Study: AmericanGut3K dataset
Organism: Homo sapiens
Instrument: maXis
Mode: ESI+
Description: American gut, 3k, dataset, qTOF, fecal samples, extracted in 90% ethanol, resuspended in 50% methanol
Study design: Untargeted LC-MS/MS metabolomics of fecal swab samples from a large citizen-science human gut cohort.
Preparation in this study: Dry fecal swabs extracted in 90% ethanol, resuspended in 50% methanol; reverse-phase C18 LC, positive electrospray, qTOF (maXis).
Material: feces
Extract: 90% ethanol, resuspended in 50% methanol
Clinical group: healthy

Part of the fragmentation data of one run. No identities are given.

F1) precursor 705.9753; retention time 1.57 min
VERY STRONG: 644.0120. STRONG: 645.0175. MEDIUM: 86.0980, 542.0130, 562.0226, 602.0255, 685.9778. WEAK: 296.9300, 554.4985, 582.0151.

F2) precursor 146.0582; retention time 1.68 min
VERY STRONG: 146.0602. MEDIUM: 84.9593, 116.9670, 126.9488. WEAK: 102.0484, 104.0447, 104.0593, 118.0654, 135.9438, 136.9539.

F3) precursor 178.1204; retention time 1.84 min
VERY STRONG: 178.1225. STRONG: 119.0500. MEDIUM: 91.0557. WEAK: 84.9589, 114.9739, 136.0296, 150.0104, 150.9529, 169.0143.

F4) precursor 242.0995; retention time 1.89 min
VERY STRONG: 242.1019. MEDIUM: 101.0237, 112.0411. WEAK: 121.0733, 123.0636, 162.0580, 177.0912, 223.9890, 226.8500, 232.9882.

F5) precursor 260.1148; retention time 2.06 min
VERY STRONG: 260.1177. STRONG: 84.0697, 85.1021, 139.0930, 168.0988, 194.9600, 216.1183, 216.1410, 241.1509, 243.0430.

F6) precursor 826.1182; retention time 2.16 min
VERY STRONG: 622.0263. STRONG: 205.0977. MEDIUM: 188.0695, 623.0333. WEAK: 146.0627, 189.0713, 206.1031, 270.9215, 393.9694, 558.0186.

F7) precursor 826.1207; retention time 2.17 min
VERY STRONG: 622.0286. MEDIUM: 188.0716, 205.0968, 623.0281. WEAK: 329.9595, 331.9511, 477.9856, 540.0036, 621.8418, 624.0330.

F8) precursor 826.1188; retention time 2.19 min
VERY STRONG: 622.0297. MEDIUM: 188.0717, 205.0991, 623.0269. WEAK: 189.0725, 206.1057, 413.9773, 508.1590, 539.9990, 624.0208.

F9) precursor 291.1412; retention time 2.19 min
VERY STRONG: 291.1425. MEDIUM: 149.0590, 154.0869, 289.1738. WEAK: 101.0687, 167.0563, 184.0822, 219.0284, 272.1288, 281.2094.

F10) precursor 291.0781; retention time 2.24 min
VERY STRONG: 289.0889, 291.0817. MEDIUM: 289.1740. WEAK: 79.0557, 86.0595, 115.0109, 143.0282, 154.9989, 183.0267, 228.0966.

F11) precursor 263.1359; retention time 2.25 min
VERY STRONG: 261.1304. MEDIUM: 263.1350. WEAK: 123.0778, 128.0719, 132.0990, 159.1078, 160.0883, 177.0702, 193.0725, 224.2795.

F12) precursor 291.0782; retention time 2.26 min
VERY STRONG: 289.0891. STRONG: 291.0794. MEDIUM: 231.0850. WEAK: 115.0081, 133.0221, 189.0475, 222.0189, 247.0872, 265.0921, 289.1750.

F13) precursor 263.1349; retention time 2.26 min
VERY STRONG: 261.1315. STRONG: 263.1367. WEAK: 89.0616, 131.0820, 141.0943, 151.0924, 195.0594, 221.0351, 239.1531, 261.0948.

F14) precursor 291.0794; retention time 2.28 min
VERY STRONG: 289.0882. STRONG: 291.0802. MEDIUM: 231.0837. WEAK: 102.9702, 170.0642, 177.0418, 185.9261, 195.0539, 252.0874, 289.1768.

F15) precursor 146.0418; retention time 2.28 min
VERY STRONG: 146.0401. STRONG: 133.0340. MEDIUM: 100.9897, 104.0445, 112.0212, 114.9667, 122.0422, 126.0434, 132.0467, 133.0140.

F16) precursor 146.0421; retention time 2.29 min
VERY STRONG: 146.0421. STRONG: 126.0441. MEDIUM: 95.0273, 99.0450, 103.0380, 104.0294, 119.9753, 124.0236, 133.0181, 133.0336.

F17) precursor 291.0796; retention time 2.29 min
VERY STRONG: 289.0916. WEAK: 136.0742, 140.0349, 165.0825, 176.0572, 177.0443, 189.0456, 221.0638, 248.1053, 268.1254.

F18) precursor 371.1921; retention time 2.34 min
VERY STRONG: 371.1932. MEDIUM: 282.1514, 340.0197. WEAK: 131.0715, 176.0153, 185.0428, 242.0839, 248.1538, 280.0203, 369.1005.

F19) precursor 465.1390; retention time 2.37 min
VERY STRONG: 465.1381. WEAK: 133.0858, 305.2171, 342.9943, 343.0245, 377.0539, 425.0890, 446.1627, 462.2390, 463.1802.

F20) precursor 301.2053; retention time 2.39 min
VERY STRONG: 283.1749. MEDIUM: 89.0595, 133.0858, 177.1119, 284.1782. WEAK: 90.0641, 134.0898, 195.1224, 239.1513, 285.1836.

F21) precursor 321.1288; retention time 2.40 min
VERY STRONG: 319.1369. STRONG: 321.1329. WEAK: 161.0609, 165.0240, 207.0581, 218.1101, 244.0617, 258.0280, 261.1297, 304.1292.

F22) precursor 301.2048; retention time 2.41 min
VERY STRONG: 283.1753. MEDIUM: 89.0596, 133.0857, 177.1123, 284.1790. WEAK: 134.0892, 195.1218, 221.1379, 239.1503, 285.1823.

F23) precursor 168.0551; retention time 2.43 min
VERY STRONG: 168.0555. MEDIUM: 126.0447, 139.0523. WEAK: 113.0358, 145.0163, 145.8161, 147.0368, 148.0564, 155.0480, 164.0330.

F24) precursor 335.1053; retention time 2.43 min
VERY STRONG: 333.1156. MEDIUM: 275.1107, 335.1060. WEAK: 145.0186, 195.0562, 203.0614, 207.0537, 251.0842, 291.1099.

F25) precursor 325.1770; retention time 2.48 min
VERY STRONG: 207.1124, 325.1778. WEAK: 101.0636, 103.0373, 145.0710, 163.0981, 259.0606, 272.1131, 311.1327, 316.0921.

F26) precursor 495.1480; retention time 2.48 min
VERY STRONG: 495.1466. MEDIUM: 375.1991. WEAK: 193.0444, 205.0891, 239.0871, 243.1203, 373.4571, 396.1113, 435.2330, 477.1908.

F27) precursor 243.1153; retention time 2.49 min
VERY STRONG: 243.1190. MEDIUM: 86.0952, 143.0698, 197.1273. WEAK: 129.0692, 164.0528, 171.0536, 171.0910, 198.1213, 225.1249.

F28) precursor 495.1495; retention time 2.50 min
VERY STRONG: 495.1469. MEDIUM: 375.2019. WEAK: 158.0540, 328.0092, 331.1019, 339.2284, 340.9136, 345.7094, 376.2049, 493.1706.

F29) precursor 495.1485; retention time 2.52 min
VERY STRONG: 495.1500. WEAK: 81.0359, 158.1019, 229.0703, 231.1216, 246.8587, 260.9364, 353.0818, 367.1265, 375.2068.

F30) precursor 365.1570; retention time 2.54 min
VERY STRONG: 365.1581. STRONG: 363.1637. WEAK: 147.1148, 182.0805, 207.0521, 276.1160, 305.1548, 321.1510, 363.0909, 363.1202.

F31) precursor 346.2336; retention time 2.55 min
VERY STRONG: 327.2017. STRONG: 89.0598, 133.0858. MEDIUM: 177.1122, 328.2046. WEAK: 221.1378, 326.1748, 329.2062, 344.1869, 344.2247.

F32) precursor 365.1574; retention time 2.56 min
VERY STRONG: 363.1632. MEDIUM: 305.1572, 365.1611. WEAK: 306.1616.

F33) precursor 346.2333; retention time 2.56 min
VERY STRONG: 327.2016. STRONG: 89.0595, 133.0859. MEDIUM: 177.1121, 328.2051. WEAK: 134.0910, 221.1390, 283.1767, 329.2062, 344.2296.

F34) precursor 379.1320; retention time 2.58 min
VERY STRONG: 377.1419. MEDIUM: 319.1365, 379.1346. WEAK: 261.1295, 277.0984, 320.1411.

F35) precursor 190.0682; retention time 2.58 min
VERY STRONG: 190.0682. STRONG: 161.0652. MEDIUM: 126.0437, 139.0504. WEAK: 109.0993, 133.0170, 140.0535, 148.0569, 151.0275, 163.0303.

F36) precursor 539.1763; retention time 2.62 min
VERY STRONG: 539.1738. MEDIUM: 419.2196. WEAK: 147.0713, 151.0274, 221.9514, 237.0681, 290.9688, 437.2397, 504.2156, 537.1508.

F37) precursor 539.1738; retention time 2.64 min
VERY STRONG: 539.1732. WEAK: 165.1084, 192.0699, 198.0046, 220.0855, 224.0414, 373.1068, 437.2408, 536.1373, 537.1426.

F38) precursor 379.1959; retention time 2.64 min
VERY STRONG: 377.1425. MEDIUM: 319.1368, 379.1953. WEAK: 133.0685, 133.0930, 206.1044, 312.0233, 321.1428, 345.1675, 377.0919.

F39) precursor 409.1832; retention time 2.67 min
VERY STRONG: 409.1840. STRONG: 407.1905. WEAK: 132.9707, 193.0734, 233.0549, 291.1893, 305.1671, 365.1694, 389.0032, 407.3058.

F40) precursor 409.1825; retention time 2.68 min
VERY STRONG: 407.1889. STRONG: 409.1840. MEDIUM: 349.1833. WEAK: 407.0910.

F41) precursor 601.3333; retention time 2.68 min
VERY STRONG: 231.1128. STRONG: 371.2286. MEDIUM: 158.0968, 168.0813, 214.0864, 232.1175, 409.1777. WEAK: 188.0684, 599.2777, 599.3079.

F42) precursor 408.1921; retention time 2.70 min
VERY STRONG: 408.1929. STRONG: 349.1833. MEDIUM: 350.1852.

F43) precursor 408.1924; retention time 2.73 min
VERY STRONG: 408.1922. STRONG: 349.1836. WEAK: 350.1872.

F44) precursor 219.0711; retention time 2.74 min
VERY STRONG: 219.0704. STRONG: 190.0700. MEDIUM: 146.0435, 168.0549. WEAK: 115.9615, 126.0449, 133.0217, 177.0433, 181.0658, 196.0725.

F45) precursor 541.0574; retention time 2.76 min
VERY STRONG: 271.0316. STRONG: 156.0111. MEDIUM: 272.0356, 273.0280. WEAK: 92.0490, 108.0455, 157.0142, 158.0058, 269.1384.

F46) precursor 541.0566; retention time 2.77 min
VERY STRONG: 271.0330. STRONG: 156.0116. MEDIUM: 272.0315, 273.0260. WEAK: 116.0278, 157.0151, 176.0761, 227.1046, 269.1495, 539.2520.

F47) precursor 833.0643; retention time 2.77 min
VERY STRONG: 293.0149. MEDIUM: 295.0127, 563.0397. WEAK: 151.9888, 271.0356, 277.0944, 294.0117, 297.2134, 564.0429, 565.0330.

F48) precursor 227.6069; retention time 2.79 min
VERY STRONG: 205.0916. STRONG: 161.0657, 183.0773, 207.0557. MEDIUM: 139.0509, 145.0174, 163.0292, 189.0425. WEAK: 181.0356, 206.0917.

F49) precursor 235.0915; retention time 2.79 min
VERY STRONG: 235.0894. STRONG: 147.0388. MEDIUM: 116.9614, 138.0347, 160.0495, 179.0002, 182.0590, 205.0141. WEAK: 132.9533, 160.9893.

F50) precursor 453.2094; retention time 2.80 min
VERY STRONG: 451.2148. STRONG: 453.2102. MEDIUM: 393.2107. WEAK: 394.2130.

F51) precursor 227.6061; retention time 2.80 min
VERY STRONG: 205.0906. STRONG: 183.0783. MEDIUM: 145.0158, 161.0649, 163.0272, 189.0443, 207.0547. WEAK: 139.0519, 148.0578, 196.0862.

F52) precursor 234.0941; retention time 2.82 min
VERY STRONG: 234.0953. STRONG: 161.0648, 183.0792. MEDIUM: 139.0508, 147.0372, 205.0900. WEAK: 159.0477, 163.0271, 168.0586, 174.0775.

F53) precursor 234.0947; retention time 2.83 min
VERY STRONG: 234.0927. STRONG: 161.0639, 183.0792, 205.0894. MEDIUM: 139.0544, 148.0561, 163.0267, 177.0455. WEAK: 189.0504, 207.0507.

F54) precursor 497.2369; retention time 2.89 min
VERY STRONG: 497.2364. STRONG: 495.2420. WEAK: 113.1157, 145.0228, 172.0683, 174.1149, 180.9585, 320.1395, 340.7554, 442.9150.

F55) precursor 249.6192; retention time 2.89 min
VERY STRONG: 227.1044. STRONG: 207.0541, 233.0715. MEDIUM: 139.0521, 145.0166, 161.0682, 163.0268, 183.0746, 189.0454, 205.0906.

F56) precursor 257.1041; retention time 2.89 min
VERY STRONG: 257.1059. STRONG: 138.0327, 147.0383, 160.0492, 182.0587, 204.0738, 205.0194. MEDIUM: 160.9930, 178.9999, 249.0468.

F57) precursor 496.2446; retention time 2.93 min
VERY STRONG: 496.2445. STRONG: 437.2363. WEAK: 438.2393, 439.2391.

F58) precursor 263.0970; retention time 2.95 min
VERY STRONG: 263.0959. MEDIUM: 159.0496, 161.0664, 168.0535, 183.0800, 203.0794, 212.0807, 240.0920. WEAK: 146.0428, 225.0835.

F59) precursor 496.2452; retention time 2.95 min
VERY STRONG: 496.2442. STRONG: 437.2352. WEAK: 438.2379, 439.2455.

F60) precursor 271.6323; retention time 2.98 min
VERY STRONG: 249.1172. STRONG: 189.0436, 207.0533, 227.1043, 233.0707, 251.0795. MEDIUM: 145.0179, 161.0650, 163.0280, 183.0784.

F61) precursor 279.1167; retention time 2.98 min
VERY STRONG: 279.1165. STRONG: 138.0334, 147.0370, 160.0452. MEDIUM: 89.0581, 161.0444, 182.0596, 204.0713, 205.0143, 249.0453.

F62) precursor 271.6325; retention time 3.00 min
VERY STRONG: 249.1177. STRONG: 189.0441, 233.0700, 251.0818. MEDIUM: 145.0178, 161.0643, 163.0286, 183.0779, 207.0529, 227.1057.

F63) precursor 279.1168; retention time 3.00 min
VERY STRONG: 182.0589, 279.1176. STRONG: 120.0794, 138.0316, 146.0420, 183.0817, 204.0712, 205.0161, 227.1039. MEDIUM: 205.0938.

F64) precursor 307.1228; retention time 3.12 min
VERY STRONG: 307.1243. MEDIUM: 89.0608, 133.0843, 144.0783, 159.0490, 177.1142, 188.1043, 203.0755, 225.0895. WEAK: 189.0461.

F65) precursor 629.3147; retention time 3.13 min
VERY STRONG: 629.3157. STRONG: 627.3195. WEAK: 133.0887, 315.1576, 315.6653, 316.1543, 380.2220, 477.3459, 585.2762, 626.6871.

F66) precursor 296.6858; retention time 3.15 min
VERY STRONG: 89.0595, 133.0857. STRONG: 177.1137. MEDIUM: 80.0542, 102.0674, 124.0817, 155.0994. WEAK: 87.0428, 146.0945, 221.1384.

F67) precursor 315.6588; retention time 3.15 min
VERY STRONG: 315.6588. MEDIUM: 89.0604, 189.0451, 233.0703, 251.0816, 293.1461. WEAK: 133.0853, 207.0577, 271.1274, 277.0993.

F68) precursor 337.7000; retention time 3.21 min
VERY STRONG: 89.0598, 166.0915. STRONG: 133.0850, 144.0774, 188.1046, 210.1173, 251.0784, 315.1552, 329.1892. MEDIUM: 233.0715.

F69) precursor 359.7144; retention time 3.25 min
VERY STRONG: 89.0597. STRONG: 133.0858, 144.0771, 166.0909, 188.1043, 351.2015. MEDIUM: 177.1126, 210.1180, 232.1289, 351.7042.

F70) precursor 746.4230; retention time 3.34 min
VERY STRONG: 746.4234. WEAK: 742.4614, 743.4008.

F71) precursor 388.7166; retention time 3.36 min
VERY STRONG: 89.0582, 103.0403, 133.0849. STRONG: 144.0798, 173.0762, 177.1144, 181.0603, 188.1049, 195.0941, 380.2068.

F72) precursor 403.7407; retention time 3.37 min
VERY STRONG: 89.0598, 133.0858. STRONG: 144.0778, 166.0904, 177.1125, 188.1038, 210.1169, 395.2280. MEDIUM: 232.1299, 254.1423.

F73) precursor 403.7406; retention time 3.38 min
VERY STRONG: 89.0600. STRONG: 133.0857, 144.0773, 166.0917, 177.1131, 188.1037, 395.2281. MEDIUM: 210.1170, 232.1302, 395.7295.

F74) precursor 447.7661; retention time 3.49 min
VERY STRONG: 89.0593, 133.0859. STRONG: 144.0775, 166.0913, 177.1124, 188.1040, 210.1168, 439.2552. MEDIUM: 221.1385, 232.1317.

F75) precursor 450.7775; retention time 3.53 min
VERY STRONG: 89.0598, 133.0856, 177.1128. MEDIUM: 80.0546, 102.0683, 124.0807, 146.0927, 155.1019, 221.1393. WEAK: 199.1244.

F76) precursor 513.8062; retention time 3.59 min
VERY STRONG: 89.0597, 133.0858, 505.2929. STRONG: 177.1121, 505.7953, 513.8004. MEDIUM: 144.0786, 188.1026, 210.1176, 221.1377.

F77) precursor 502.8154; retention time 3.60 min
VERY STRONG: 89.0596, 133.0855. STRONG: 177.1131. MEDIUM: 144.0772, 166.0903, 188.1037, 199.1244, 210.1164, 221.1404, 501.2677.

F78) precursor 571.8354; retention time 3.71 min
VERY STRONG: 89.0599, 133.0857. STRONG: 177.1121, 188.1032. MEDIUM: 166.0906, 210.1149, 221.1392, 232.1316, 243.1532, 254.1445.

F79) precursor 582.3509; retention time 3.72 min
VERY STRONG: 89.0599, 133.0856, 177.1128. STRONG: 221.1380, 243.1530, 580.3489. MEDIUM: 155.1004, 199.1259, 571.3321, 579.8441.

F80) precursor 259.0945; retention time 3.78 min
VERY STRONG: 259.0934. WEAK: 149.0434, 158.9763, 165.0221, 181.0391, 197.0779, 197.1040, 219.1085, 241.0759, 242.2119.

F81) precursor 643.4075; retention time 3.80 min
VERY STRONG: 89.0600, 133.0858. STRONG: 177.1124, 634.8941, 635.3932, 637.3770, 637.8704, 643.4071. MEDIUM: 144.0777, 221.1361.

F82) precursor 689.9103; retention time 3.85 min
VERY STRONG: 133.0859, 689.9141. STRONG: 89.0590, 687.4417. MEDIUM: 144.0785, 177.1149, 679.4179, 681.3998, 681.9092, 687.9379.

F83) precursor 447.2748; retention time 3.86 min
VERY STRONG: 430.3310. STRONG: 89.0591, 133.0855. MEDIUM: 102.0670, 124.0817, 146.0938, 155.0997, 177.1126, 431.3384, 445.2052.

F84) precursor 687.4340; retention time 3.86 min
VERY STRONG: 89.0586, 133.0871, 687.4323. STRONG: 678.9236. MEDIUM: 131.0709, 166.0897, 679.4261, 679.9140, 681.9073, 682.3998.

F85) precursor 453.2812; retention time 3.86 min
VERY STRONG: 89.0598, 133.0856, 177.1126. STRONG: 124.0800, 144.0786, 188.1037, 221.1413. MEDIUM: 134.0894, 243.1531, 432.3393.

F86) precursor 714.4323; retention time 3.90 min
VERY STRONG: 89.0610, 133.0853, 177.1130. STRONG: 711.9308. MEDIUM: 80.0579, 155.0982, 199.1272, 221.1382, 265.1682, 712.4221.

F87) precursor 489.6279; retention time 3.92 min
VERY STRONG: 89.0590, 133.0855, 177.1123. STRONG: 80.0550, 124.0807. MEDIUM: 102.0668, 146.0940, 155.0993, 199.1261, 221.1391.

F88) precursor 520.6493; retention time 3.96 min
VERY STRONG: 89.0599, 133.0870. STRONG: 177.1141, 221.1409. MEDIUM: 102.0672, 124.0816, 146.0941, 155.0988, 199.1256, 243.1506.

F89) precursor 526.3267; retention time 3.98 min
VERY STRONG: 89.0601, 133.0856. STRONG: 177.1146. MEDIUM: 124.0811, 144.0782, 155.0984, 166.0892, 199.1249, 221.1392, 254.1523.

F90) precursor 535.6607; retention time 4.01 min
VERY STRONG: 133.0864, 177.1118. STRONG: 89.0587, 146.0944, 221.1391. MEDIUM: 102.0685, 124.0794, 155.0989, 168.1056, 188.1048.

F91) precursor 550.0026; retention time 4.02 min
VERY STRONG: 89.0593, 133.0854. STRONG: 177.1125. MEDIUM: 80.0537, 87.0433, 124.0798, 155.1013, 175.0957, 199.1286, 221.1415.

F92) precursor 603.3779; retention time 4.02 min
VERY STRONG: 215.1287. MEDIUM: 89.0594, 133.0877, 216.1317, 303.1826, 567.3289, 585.3453, 603.3755. WEAK: 177.1122, 259.1568.

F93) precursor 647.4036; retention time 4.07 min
VERY STRONG: 215.1277. MEDIUM: 89.0611, 133.0875, 216.1320, 259.1552, 303.1850, 611.3637, 629.3795, 647.4059. WEAK: 197.1201.

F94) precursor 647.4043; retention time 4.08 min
VERY STRONG: 215.1284. MEDIUM: 133.0855, 303.1769, 629.3677, 644.0065, 647.4036. WEAK: 216.1332, 241.1458, 259.1557, 611.3811.

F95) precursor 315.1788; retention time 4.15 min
VERY STRONG: 315.1779. WEAK: 75.0200, 93.0680, 97.0650, 108.0802, 127.0789, 199.0867, 204.1404, 296.2341, 299.1574.

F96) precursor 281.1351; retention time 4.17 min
VERY STRONG: 281.1352. MEDIUM: 271.1507, 279.0843. WEAK: 87.0970, 97.9902, 210.1599, 215.9226, 220.1046, 241.1168, 243.0430.

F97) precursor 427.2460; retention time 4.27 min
VERY STRONG: 427.2438. MEDIUM: 425.1817. WEAK: 93.0432, 109.0959, 191.1067, 254.1499, 307.2389, 341.1917, 370.1587, 425.2987.

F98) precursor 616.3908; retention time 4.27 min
VERY STRONG: 245.9356, 475.9933, 540.0056, 616.3951. STRONG: 212.9152, 229.9207, 247.9341, 267.9420, 269.9321, 393.9770.

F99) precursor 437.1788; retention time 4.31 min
VERY STRONG: 437.1752. MEDIUM: 89.0593, 117.0654, 124.0846, 278.1981, 299.1405, 317.1471, 343.1911, 348.1060. WEAK: 176.1227.

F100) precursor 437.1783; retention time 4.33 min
VERY STRONG: 437.1816. MEDIUM: 123.1188, 163.1128, 175.1151, 177.1119, 177.1614, 184.0348, 250.1170, 291.1468, 420.2838.

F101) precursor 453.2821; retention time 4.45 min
VERY STRONG: 453.2836. WEAK: 91.0550, 131.0779, 193.1550, 259.1203, 311.1986, 333.1289, 383.4514, 395.1761, 451.2263.

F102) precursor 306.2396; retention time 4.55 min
VERY STRONG: 306.2429. WEAK: 169.1592, 185.1181, 200.0272, 204.0902, 213.2089, 215.1327, 274.1523, 282.9073, 296.1470.

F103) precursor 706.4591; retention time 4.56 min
VERY STRONG: 706.4517. STRONG: 143.1087. MEDIUM: 168.1077, 177.1153, 407.1936, 421.2089, 525.3045, 603.2372, 703.3273, 704.9150.

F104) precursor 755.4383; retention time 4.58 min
VERY STRONG: 755.4462. MEDIUM: 143.1036, 187.9108, 411.7522, 635.1561. WEAK: 338.0451, 473.1507, 557.2878, 601.3121, 621.3802.

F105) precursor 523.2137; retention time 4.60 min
VERY STRONG: 523.2120. MEDIUM: 89.0569, 144.0828, 301.1133, 318.1657, 368.6897, 376.3522, 463.1871, 503.3193, 521.3212.

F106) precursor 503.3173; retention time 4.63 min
VERY STRONG: 503.3193. WEAK: 89.0579, 117.0867, 144.0876, 159.1113, 168.0947, 223.1638, 271.1765, 363.3028, 501.2025.

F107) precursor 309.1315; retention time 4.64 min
VERY STRONG: 309.1333. MEDIUM: 156.9660, 249.1129. WEAK: 89.0633, 119.0858, 125.0988, 153.0901, 174.9719, 273.1515, 292.2066.

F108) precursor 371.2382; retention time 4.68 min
VERY STRONG: 371.2412. MEDIUM: 133.1012, 141.0772, 207.9765, 275.9414, 288.7054, 309.1705, 329.0146, 349.0091, 369.2152.

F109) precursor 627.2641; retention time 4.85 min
VERY STRONG: 624.0349. STRONG: 627.2614. MEDIUM: 187.9711, 395.9801, 507.2166, 542.0111, 568.2966, 623.0375, 625.0333, 625.2493.

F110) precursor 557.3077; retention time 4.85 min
VERY STRONG: 177.1082, 185.0796, 369.1890. STRONG: 117.0901, 148.1032, 203.1837, 255.1526, 298.0407, 360.2408, 475.2362.

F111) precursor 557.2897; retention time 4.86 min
VERY STRONG: 557.2946. MEDIUM: 555.2780. WEAK: 89.0597, 109.0988, 133.0821, 191.1134, 246.1454, 249.1488, 255.1589, 523.3130.

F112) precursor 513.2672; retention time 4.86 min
VERY STRONG: 513.2682. MEDIUM: 427.2623, 461.2217, 510.3597. WEAK: 142.0737, 143.1093, 247.1796, 257.0901, 489.2336, 511.4081.

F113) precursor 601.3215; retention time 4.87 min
VERY STRONG: 601.3215. MEDIUM: 133.0836, 599.2671. WEAK: 166.0927, 167.1061, 219.1216, 225.0709, 265.1027, 389.2118, 443.2615.

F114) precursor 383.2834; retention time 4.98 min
VERY STRONG: 171.1382. MEDIUM: 365.2543. WEAK: 133.0847, 172.1416, 366.2550, 381.1909.

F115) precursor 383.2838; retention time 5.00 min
VERY STRONG: 171.1386. MEDIUM: 172.1420, 365.2534. WEAK: 133.0854, 147.1187, 203.1461, 205.1593, 367.2515, 381.1838, 383.2802.

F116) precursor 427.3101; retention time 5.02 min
VERY STRONG: 171.1385. MEDIUM: 409.2794. WEAK: 89.0607, 133.0853, 172.1421, 177.1151, 410.2816, 427.3059.

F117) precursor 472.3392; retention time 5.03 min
VERY STRONG: 171.1383. MEDIUM: 172.1422, 453.3059, 470.3329. WEAK: 89.0604, 127.1130, 133.0861, 173.1433, 177.1123, 454.3109.

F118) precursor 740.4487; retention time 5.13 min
VERY STRONG: 740.4484. WEAK: 171.1393, 172.1411, 595.3369, 736.4995.
